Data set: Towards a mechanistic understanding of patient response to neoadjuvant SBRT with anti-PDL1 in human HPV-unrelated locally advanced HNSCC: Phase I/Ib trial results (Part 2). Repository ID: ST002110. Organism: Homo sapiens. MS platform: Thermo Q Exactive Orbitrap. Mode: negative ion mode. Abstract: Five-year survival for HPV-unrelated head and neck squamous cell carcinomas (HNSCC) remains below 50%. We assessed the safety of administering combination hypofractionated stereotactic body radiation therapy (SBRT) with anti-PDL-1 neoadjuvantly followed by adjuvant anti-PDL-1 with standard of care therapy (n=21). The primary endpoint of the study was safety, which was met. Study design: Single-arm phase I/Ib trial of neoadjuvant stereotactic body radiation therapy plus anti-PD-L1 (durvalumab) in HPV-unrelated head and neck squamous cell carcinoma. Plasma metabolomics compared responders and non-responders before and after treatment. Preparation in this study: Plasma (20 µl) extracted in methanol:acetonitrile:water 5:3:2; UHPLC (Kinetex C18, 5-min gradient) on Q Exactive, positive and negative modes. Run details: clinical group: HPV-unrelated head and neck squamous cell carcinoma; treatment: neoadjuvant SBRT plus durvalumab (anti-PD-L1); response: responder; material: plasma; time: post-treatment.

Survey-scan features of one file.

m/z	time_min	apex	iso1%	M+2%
215.057	2.30	3.0e4	-	-
192.015	2.30	2.6e4	-	-
247.048	2.30	2.2e4	-	-
134.058	2.31	7.6e4	-	-
188.020	2.31	7.1e4	-	-
253.084	2.31	3.3e4	-	-
164.057	2.31	3.0e4	-	-
237.089	2.32	9.7e4	-	-
238.084	2.32	8.3e4	-	-
252.100	2.32	7.9e4	-	-
187.073	2.32	7.0e4	-	-
188.093	2.32	6.5e4	-	-
134.054	2.32	5.0e4	-	-
229.084	2.32	4.9e4	-	-
264.064	2.32	4.5e4	-	-
195.067	2.32	4.0e4	-	-
189.060	2.32	3.9e4	-	-
160.070	2.32	3.6e4	-	-
179.020	2.32	3.6e4	-	-
162.053	2.32	3.5e4	-	-
228.063	2.32	3.5e4	-	-
253.048	2.32	3.3e4	-	-
279.111	2.32	3.2e4	-	-
247.073	2.32	3.0e4	-	-
194.021	2.32	2.9e4	-	-
193.051	2.32	2.9e4	-	-
125.009	2.32	2.6e4	-	-
96.008	2.33	1.3e5	-	-
109.027	2.33	3.5e4	-	-
136.998	2.33	3.2e4	-	-
173.022	2.33	2.6e4	-	-
170.071	2.34	1.6e4	-	-
154.027	2.34	9.9e4	-	-
112.014	2.34	2.4e4	-	-
131.023	2.34	2.2e4	-	-
148.070	2.34	2.2e4	-	-
172.014	2.34	2.0e4	-	-
249.064	2.34	2.0e4	-	-
443.242	2.34	2.0e4	-	-
175.049	2.34	1.9e4	-	-
366.221	2.36	2.4e4	-	-
468.289	2.36	2.4e4	-	-
120.032	2.36	1.9e4	-	-
114.008	2.36	9.6e4	-	-
278.116	2.36	1.9e4	-	-
254.116	2.36	1.9e4	-	-
174.049	2.41	1.7e4	-	-
194.021	2.42	1.9e4	-	-
110.023	2.42	1.7e4	-	-
139.050	2.42	2.1e4	-	-
175.036	2.42	2.1e4	-	-
198.061	2.42	2.1e4	-	-
196.038	2.42	2.0e4	-	-
247.073	2.42	2.0e4	-	-
213.041	2.42	1.9e4	-	-
215.057	2.42	1.8e4	-	-
150.041	2.42	1.8e4	-	-
180.018	2.42	1.7e4	-	-
164.028	2.42	1.7e4	-	-
235.048	2.42	1.6e4	-	-
225.185	2.43	1.0e5	-	-
519.390	2.43	3.9e4	-	-
391.305	2.43	3.7e4	-	-
279.111	2.43	2.0e4	-	-
139.014	2.43	1.8e4	-	-
122.071	2.43	1.8e4	-	-
803.564	2.44	2.9e4	69	-
534.408	2.44	2.7e4	-	-
187.098	2.44	1.9e4	-	-
842.591	2.45	2.7e4	-	-
443.242	2.45	2.3e4	-	-
747.566	2.45	2.2e4	-	-
840.575	2.45	2.0e4	-	-
206.031	2.45	1.9e4	-	-
174.053	2.45	1.9e4	-	-
407.265	2.45	1.9e4	-	-
164.082	2.45	1.9e4	-	-
197.065	2.45	1.9e4	-	-
830.591	2.45	1.8e4	-	-
143.047	2.45	1.7e4	-	-
199.045	2.45	1.6e4	-	-
193.072	2.45	1.6e4	-	-
500.278	2.46	5.8e4	-	-
297.243	2.46	5.5e4	-	-
817.579	2.46	5.1e4	-	-
844.606	2.46	3.0e4	-	-
761.581	2.46	2.9e4	-	-
104.000	2.46	2.0e4	-	-
819.592	2.46	2.0e4	-	-
127.015	2.46	1.8e4	-	-
114.008	2.46	8.9e4	-	-
109.027	2.46	2.5e4	-	-
91.005	2.46	2.0e4	-	-
100.022	2.46	1.8e4	-	-
188.045	2.46	1.7e4	-	-
186.030	2.46	1.5e4	-	-
301.217	2.47	6.6e4	-	-
145.022	2.47	1.6e4	-	-
112.986	2.48	1.5e4	-	-
255.064	2.48	1.4e4	-	-
